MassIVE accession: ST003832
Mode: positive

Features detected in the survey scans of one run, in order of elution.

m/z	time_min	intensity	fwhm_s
436.108	4.79	2.4e5	33
149.064	4.79	2.2e5	49
260.076	4.79	1.9e5	34
289.102	4.79	1.6e5	45
218.102	4.79	1.5e5	58
339.150	4.79	9.4e4	19
350.088	4.79	8.1e4	30
567.135	4.79	7.3e4	13
432.092	4.79	7.1e4	24
599.161	4.79	6.5e4	19
650.210	4.79	5.9e4	9
540.137	4.82	2.9e5	31
376.087	4.82	1.3e5	30
460.087	4.82	1.1e5	71
228.123	4.82	9.2e4	139
187.108	4.82	8.4e4	43
171.029	4.82	8.0e4	37
332.133	4.82	7.4e4	10
529.095	4.82	6.9e4	39
558.145	4.84	4.7e5	30
353.116	4.84	2.6e5	64
242.066	4.84	1.1e5	42
632.182	4.84	1.0e5	24
183.076	4.84	8.3e4	34
103.039	4.87	1.3e5	45
506.116	4.87	7.9e4	30
170.118	4.87	7.6e4	130
247.042	4.87	6.5e4	16
471.031	4.87	6.1e4	64
197.092	4.89	1.6e5	70
348.092	4.89	1.5e5	51
618.165	4.89	1.4e5	28
304.113	4.89	1.3e5	28
180.079	4.89	1.1e5	33
217.071	4.89	9.0e4	51
448.053	4.89	8.3e4	36
539.140	4.89	7.8e4	31
202.071	4.92	4.6e5	27
343.063	4.92	1.6e5	64
229.082	4.92	1.4e5	30
136.062	4.92	1.0e5	7
188.038	4.92	6.5e4	36
454.117	4.92	5.3e4	16
432.079	4.94	4.2e5	63
455.057	4.94	2.1e5	69
200.176	4.94	1.7e5	19
166.097	4.94	1.6e5	144
527.200	4.94	1.2e5	36
584.164	4.94	1.2e5	16
591.179	4.94	9.9e4	15
557.149	4.94	9.8e4	37
252.034	4.94	9.7e4	48
127.050	4.94	8.7e4	40
532.094	4.94	7.8e4	18
380.099	4.94	7.7e4	48
123.092	4.94	6.7e4	45
454.061	4.94	5.9e4	51
214.099	4.94	5.4e4	44
556.167	4.94	5.2e4	30
248.095	4.97	1.2e5	22
273.119	4.97	1.1e5	37
432.237	4.97	5.8e4	6
229.199	4.97	4.8e4	13
167.045	4.97	4.8e4	9
173.084	4.99	9.0e4	12
202.180	4.99	8.4e4	238
217.107	4.99	7.8e4	53
491.060	4.99	6.9e4	46
304.299	4.99	6.0e4	36
118.050	5.02	1.4e5	57
173.098	5.02	8.3e4	25
193.143	5.02	7.8e4	188
514.157	5.04	1.2e5	51
138.056	5.04	6.3e4	18
537.166	5.04	5.2e4	36
291.059	5.04	4.9e4	9
321.081	5.07	1.2e5	64
391.170	5.07	1.2e5	23
147.092	5.07	8.2e4	66
509.178	5.07	7.4e4	18
142.050	5.07	7.4e4	55
157.061	5.07	7.2e4	72
449.049	5.09	2.3e5	55
552.173	5.09	2.1e5	47
616.224	5.09	1.9e5	30
232.081	5.09	1.9e5	57
550.209	5.09	1.8e5	48
137.071	5.09	1.6e5	27
209.092	5.09	1.4e5	33
623.241	5.09	1.3e5	23
174.089	5.09	1.2e5	21
248.076	5.09	8.4e4	76
180.080	5.09	8.0e4	20
540.173	5.09	7.5e4	30
581.199	5.09	6.6e4	45
193.133	5.09	5.8e4	36
74.060	5.09	5.3e4	38
257.149	5.09	5.0e4	30
510.161	5.09	4.6e4	8
570.183	5.12	4.3e5	50
